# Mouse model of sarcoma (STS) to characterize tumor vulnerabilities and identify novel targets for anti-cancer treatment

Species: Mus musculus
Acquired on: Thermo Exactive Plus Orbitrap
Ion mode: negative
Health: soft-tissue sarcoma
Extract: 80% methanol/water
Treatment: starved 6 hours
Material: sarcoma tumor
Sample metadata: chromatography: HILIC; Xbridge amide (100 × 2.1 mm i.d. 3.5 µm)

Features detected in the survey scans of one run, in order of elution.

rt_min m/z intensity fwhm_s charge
9.56 113.055 1.2e4 23 -
9.58 278.929 1.1e5 14 -
9.58 176.044 9.7e4 19 -
9.58 206.950 7.5e4 13 -
9.58 122.968 7.4e4 13 -
9.58 177.983 3.8e4 16 -
9.58 384.894 3.2e4 9 -
9.58 202.120 3.2e4 16 -
9.58 274.021 1.4e4 13 -
9.58 305.069 1.0e4 67 -
9.58 216.037 9.3e3 12 -
9.60 204.913 3.1e5 16 -
9.60 244.906 1.1e5 16 -
9.60 180.952 6.5e4 15 -
9.60 310.878 6.3e4 13 -
9.60 216.929 5.9e4 19 -
9.60 236.918 5.5e4 13 -
9.60 302.891 4.7e4 13 -
9.60 144.975 4.3e4 21 -
9.60 350.871 3.5e4 13 -
9.60 342.883 2.6e4 9 -
9.60 158.944 2.4e4 13 -
9.60 178.934 2.2e4 12 -
9.60 100.986 2.1e4 21 -
9.60 202.029 2.1e4 8 -
9.60 118.952 2.0e4 14 -
9.60 400.868 2.0e4 11 -
9.60 254.932 1.8e4 8 -
9.60 280.928 1.8e4 13 -
9.60 314.906 1.8e4 13 -
9.60 162.968 1.7e4 11 -
9.60 314.980 1.6e4 24 -
9.60 206.929 1.6e4 8 -
9.60 280.883 1.4e4 55 -
9.60 322.893 1.3e4 12 -
9.60 276.941 1.3e4 14 -
9.60 306.990 1.1e4 13 -
9.60 232.950 1.1e4 16 -
9.60 246.904 1.1e4 11 -
9.60 238.911 9.8e3 11 -
9.60 264.935 8.9e3 8 -
9.60 173.016 7.5e3 19 -
9.62 134.973 1.0e5 19 -
9.62 214.940 6.2e4 15 -
9.62 140.012 4.1e4 61 -
9.62 114.936 2.8e4 47 -
9.62 416.842 2.7e4 11 -
9.62 240.890 2.6e4 51 -
9.62 346.056 2.2e4 67 -
9.62 206.911 2.0e4 14 -
9.62 125.043 1.8e4 10 -
9.62 196.929 1.4e4 14 -
9.62 152.044 1.3e4 12 -
9.62 238.901 1.3e4 10 -
9.62 456.835 9.8e3 8 -
9.64 240.964 6.2e4 22 -
9.64 260.880 4.6e4 30 -
9.64 198.962 3.7e4 20 -
9.64 326.852 3.2e4 42 -
9.64 432.816 2.0e4 17 -
9.64 300.193 1.7e4 24 -
9.64 159.010 1.6e4 18 -
9.64 384.996 1.5e4 26 -
9.64 338.942 1.5e4 12 -
9.64 174.918 1.2e4 22 -
9.64 114.926 1.1e4 19 -
9.64 424.829 1.1e4 10 -
9.67 110.072 3.0e5 22 1
9.67 347.040 2.7e5 84 -
9.67 114.980 6.9e4 28 -
9.67 138.942 4.8e4 23 -
9.67 158.970 3.7e4 27 -
9.67 172.929 2.5e4 17 -
9.67 366.845 2.0e4 43 -
9.67 255.075 1.9e4 68 -
9.67 176.936 1.8e4 68 -
9.67 168.043 1.8e4 53 -
9.67 136.962 1.2e4 45 -
9.67 230.914 1.0e4 20 -
9.67 212.958 1.0e4 13 -
9.67 272.970 9.5e3 24 -
9.67 280.900 9.2e3 39 -
9.67 318.865 8.1e3 17 -
9.69 259.023 1.3e5 84 1
9.69 220.887 9.8e4 26 -
9.69 192.958 5.7e4 26 -
9.69 194.947 3.6e4 25 -
9.69 184.986 3.1e4 86 -
9.69 192.018 2.1e4 26 -
9.69 222.885 1.6e4 25 -
9.69 296.931 9.5e3 16 -
9.69 241.060 8.3e3 61 -
9.69 156.996 7.3e3 26 -
9.71 160.949 6.2e4 29 -
9.71 116.960 5.0e4 31 -
9.71 113.025 4.6e4 36 -
9.71 448.790 1.3e4 25 -
9.71 232.903 9.2e3 24 -
9.71 196.926 9.0e3 17 -
9.71 305.080 8.6e3 30 -
9.74 356.104 3.6e4 33 1
9.74 150.947 3.4e4 33 -
9.74 348.044 3.1e4 73 -
9.74 296.083 2.8e4 36 -
9.74 625.189 2.4e4 15 -
9.74 256.938 2.4e4 29 -
9.74 342.826 1.2e4 30 -
9.74 397.131 7.5e3 38 -
9.74 262.878 7.2e3 19 -
9.76 338.989 4.2e4 92 -
9.76 236.861 1.5e4 21 -
9.76 216.994 1.4e4 55 -
9.79 134.926 1.4e4 26 -
9.79 126.003 1.3e4 55 -
9.79 276.854 1.2e4 21 -
9.81 145.062 4.2e4 59 -
9.81 214.928 1.1e4 53 -
9.81 148.044 1.0e4 47 -
9.81 256.864 9.5e3 28 -
9.81 172.073 7.6e3 70 -
9.81 296.857 7.6e3 40 -
9.81 154.916 7.4e3 22 -
9.84 242.080 1.3e4 65 -
9.84 382.819 1.1e4 27 -
9.86 174.947 5.7e4 65 -
9.86 130.062 2.4e4 54 -
9.86 194.937 1.6e4 57 -
9.86 307.151 1.1e4 17 -
9.89 426.023 7.8e4 89 1
9.89 306.077 1.5e4 81 -
9.91 178.960 9.1e3 61 -
9.96 172.917 7.5e3 51 -
9.99 254.959 1.5e4 62 -
9.99 505.989 7.3e3 64 -
10.04 210.959 1.6e4 57 -
10.07 238.889 9.5e3 53 -
10.09 211.084 1.3e4 9 -
10.17 232.975 3.8e4 65 -
10.20 141.012 2.1e4 32 -
10.22 359.160 9.2e4 11 1
10.22 285.123 2.5e4 11 -
10.22 214.049 2.3e4 11 -
10.22 361.139 1.9e4 11 -
10.22 196.038 1.4e4 11 -
10.22 299.138 7.2e3 8 -
10.25 219.135 1.7e4 23 -
10.25 410.825 8.2e3 43 -
10.28 400.868 9.2e3 26 -
10.28 264.909 8.8e3 38 -
10.28 386.848 8.7e3 41 -
10.30 328.880 7.8e3 28 -
10.33 203.140 1.2e4 23 -
10.33 344.854 7.6e3 44 -
10.33 109.041 7.5e3 55 -
10.40 201.136 1.6e5 18 1
10.40 222.915 1.7e4 41 -
10.40 214.120 1.1e4 10 -
10.40 326.171 9.5e3 9 -
10.40 264.926 9.1e3 55 -
10.40 223.118 7.5e3 16 -
10.43 230.151 2.7e5 12 1
10.43 304.188 2.5e5 12 1
10.43 244.167 4.9e4 12 1
10.43 306.167 2.0e4 12 -
10.43 290.173 1.1e4 12 -
10.43 342.144 9.5e3 9 -
10.45 252.970 2.2e4 104 -
10.45 341.220 1.6e4 10 -
10.45 355.236 1.1e4 11 -
10.45 168.949 9.1e3 50 -
10.45 157.098 8.4e3 21 -
10.48 415.257 1.1e5 11 1
10.48 296.162 2.6e4 10 -
10.48 217.139 1.5e4 15 -
10.48 211.107 1.3e4 14 -
10.48 417.236 1.0e4 10 -
10.50 159.114 2.3e5 6 -
10.55 216.135 1.5e5 16 -
10.55 145.091 1.1e5 13 -
10.55 299.170 1.9e4 13 -
10.55 141.012 1.8e4 37 -
10.55 253.131 1.5e4 8 -
10.55 165.041 1.1e4 41 -
10.55 327.202 9.6e3 13 -
10.57 189.124 2.3e5 17 1
10.57 143.083 1.0e5 8 1
10.57 114.936 3.2e4 22 -
10.57 202.120 2.7e4 15 -
10.57 145.040 2.6e4 13 -
10.57 307.029 1.9e4 10 -
10.57 267.037 1.8e4 12 -
10.57 287.039 1.4e4 10 -
10.57 112.040 1.0e4 21 -
10.57 187.109 9.6e3 39 -
10.57 309.105 9.3e3 12 -
10.57 172.109 9.0e3 10 -
10.57 351.010 7.4e3 13 -
10.59 185.091 2.6e5 16 1
10.59 243.075 9.9e4 14 1
10.59 265.057 8.4e4 12 1
